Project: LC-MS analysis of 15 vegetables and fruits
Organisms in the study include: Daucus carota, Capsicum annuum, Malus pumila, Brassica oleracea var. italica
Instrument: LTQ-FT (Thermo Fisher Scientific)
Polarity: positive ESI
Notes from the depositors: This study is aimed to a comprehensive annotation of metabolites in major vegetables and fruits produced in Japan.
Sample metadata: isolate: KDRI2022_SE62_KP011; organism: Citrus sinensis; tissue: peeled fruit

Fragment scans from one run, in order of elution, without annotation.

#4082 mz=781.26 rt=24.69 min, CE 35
#m/z,Int.
438.77,1.000
471.04,0.908
459.00,0.587
649.07,0.534
396.87,0.436
305.11,0.378
416.54,0.369
762.23,0.265
667.61,0.235
441.63,0.234
763.26,0.221
634.02,0.219
589.40,0.216
503.26,0.211

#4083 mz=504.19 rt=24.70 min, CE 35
#m/z,Int.
306.89,1.000
324.99,0.831
324.31,0.324
163.02,0.220
289.17,0.083
309.49,0.083
486.50,0.068
468.27,0.049
487.32,0.046
328.17,0.045
440.09,0.045
181.97,0.043
365.43,0.043
433.45,0.041

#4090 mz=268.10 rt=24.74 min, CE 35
#m/z,Int.
135.92,1.000

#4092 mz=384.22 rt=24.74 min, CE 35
#m/z,Int.
132.02,1.000
366.16,0.107
253.19,0.070

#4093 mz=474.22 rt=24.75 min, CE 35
#m/z,Int.
456.31,1.000
293.87,0.240
311.81,0.227
455.71,0.098
465.48,0.078
438.64,0.059
399.78,0.057
343.15,0.052
429.43,0.049
386.42,0.048
150.32,0.045
324.89,0.044
288.69,0.044
262.21,0.044

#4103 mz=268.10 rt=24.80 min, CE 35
#m/z,Int.
135.93,1.000

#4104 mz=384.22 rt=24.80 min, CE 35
#m/z,Int.
131.98,1.000
252.87,0.046
366.19,0.044

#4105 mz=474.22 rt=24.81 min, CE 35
#m/z,Int.
311.78,1.000
465.01,0.899
456.36,0.847
294.18,0.419
325.11,0.281
295.26,0.202
436.39,0.180
398.84,0.180
408.75,0.175
416.97,0.136
324.41,0.128
293.52,0.124
288.97,0.118
455.72,0.097

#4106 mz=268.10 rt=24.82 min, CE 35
#m/z,Int.
136.94,1.000
135.96,0.745

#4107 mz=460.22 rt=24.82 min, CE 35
#m/z,Int.
314.16,1.000
442.29,0.061
152.02,0.058

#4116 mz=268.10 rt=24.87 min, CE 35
#m/z,Int.
135.91,1.000

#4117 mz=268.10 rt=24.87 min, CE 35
#m/z,Int.
136.92,1.000
135.94,0.877

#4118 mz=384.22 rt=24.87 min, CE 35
#m/z,Int.
131.91,1.000
366.23,0.060
252.99,0.032

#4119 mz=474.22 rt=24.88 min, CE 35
#m/z,Int.
456.35,1.000
293.76,0.556
311.80,0.554
464.94,0.318
325.18,0.240
417.37,0.205
430.34,0.203
455.75,0.133
387.48,0.098
428.27,0.086
149.97,0.083
144.94,0.080
462.22,0.076
194.83,0.069

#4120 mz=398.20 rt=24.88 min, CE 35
#m/z,Int.
131.99,1.000

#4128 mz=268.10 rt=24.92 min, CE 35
#m/z,Int.
136.91,1.000
135.91,0.822

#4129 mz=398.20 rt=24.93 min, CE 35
#m/z,Int.
131.94,1.000
379.97,0.030

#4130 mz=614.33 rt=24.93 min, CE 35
#m/z,Int.
485.17,1.000
539.29,0.074
596.00,0.070
447.62,0.044
434.34,0.043
464.91,0.041
371.40,0.034
356.15,0.030

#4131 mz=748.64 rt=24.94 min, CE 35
#m/z,Int.
730.02,1.000
410.18,0.295
491.01,0.267
456.29,0.256
661.03,0.252
568.26,0.240
496.14,0.182
406.12,0.162
714.67,0.147
307.94,0.122
618.87,0.099
731.48,0.090
490.07,0.086
440.46,0.082

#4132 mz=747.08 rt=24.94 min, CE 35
#m/z,Int.
525.05,1.000
680.27,0.840
728.26,0.646
451.31,0.629
599.68,0.614
566.70,0.450
609.00,0.335
703.26,0.333
584.31,0.304
585.21,0.274
729.69,0.274
560.29,0.225
427.97,0.191
693.35,0.153

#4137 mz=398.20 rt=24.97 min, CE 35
#m/z,Int.
131.93,1.000
380.24,0.038

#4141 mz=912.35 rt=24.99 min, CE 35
#m/z,Int.
516.43,1.000
826.98,0.704
537.93,0.599
342.81,0.596
458.64,0.595
822.55,0.516
545.79,0.398
494.51,0.383
591.02,0.380
648.77,0.369
725.97,0.328
851.71,0.281
441.07,0.269
631.52,0.241

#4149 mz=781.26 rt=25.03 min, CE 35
#m/z,Int.
508.27,1.000
438.19,0.916
572.50,0.803
520.66,0.639
515.17,0.605
225.15,0.556
714.40,0.541
254.52,0.482
677.42,0.476
359.11,0.452
577.12,0.432
627.82,0.354
469.59,0.324
682.85,0.182

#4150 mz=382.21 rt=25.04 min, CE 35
#m/z,Int.
131.91,1.000
364.02,0.084
291.91,0.036

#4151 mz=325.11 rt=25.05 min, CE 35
#m/z,Int.
268.17,1.000
269.15,0.194
288.85,0.064

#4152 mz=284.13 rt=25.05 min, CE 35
#m/z,Int.
267.00,1.000
151.96,0.386
266.31,0.255
104.82,0.201
238.18,0.186
265.67,0.110
180.04,0.058
220.03,0.050
163.03,0.037
248.22,0.034
86.75,0.032

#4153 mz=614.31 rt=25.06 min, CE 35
#m/z,Int.
485.22,1.000
539.41,0.196
596.37,0.057
434.07,0.054
602.10,0.046
452.22,0.041
275.09,0.038
467.26,0.036
306.94,0.036
347.32,0.036
473.46,0.036
597.23,0.035
486.37,0.034
411.46,0.034

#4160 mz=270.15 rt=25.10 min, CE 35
#m/z,Int.
135.88,1.000
253.10,0.854
252.16,0.595
136.90,0.480
137.91,0.267
224.16,0.086
226.11,0.077
260.77,0.067
210.04,0.065
262.24,0.062
242.08,0.058
239.99,0.057
234.08,0.054
229.04,0.052

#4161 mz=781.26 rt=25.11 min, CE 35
#m/z,Int.
762.68,1.000
648.51,0.880
285.06,0.613
364.53,0.441
438.55,0.441
735.57,0.314
619.06,0.289
467.36,0.271
745.70,0.198
543.27,0.189
495.20,0.146
638.57,0.140
516.27,0.136

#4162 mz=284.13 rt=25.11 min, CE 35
#m/z,Int.
266.96,1.000
151.89,0.333
266.11,0.275
104.87,0.167
238.01,0.157
180.06,0.039
162.81,0.036
239.11,0.036
220.12,0.032
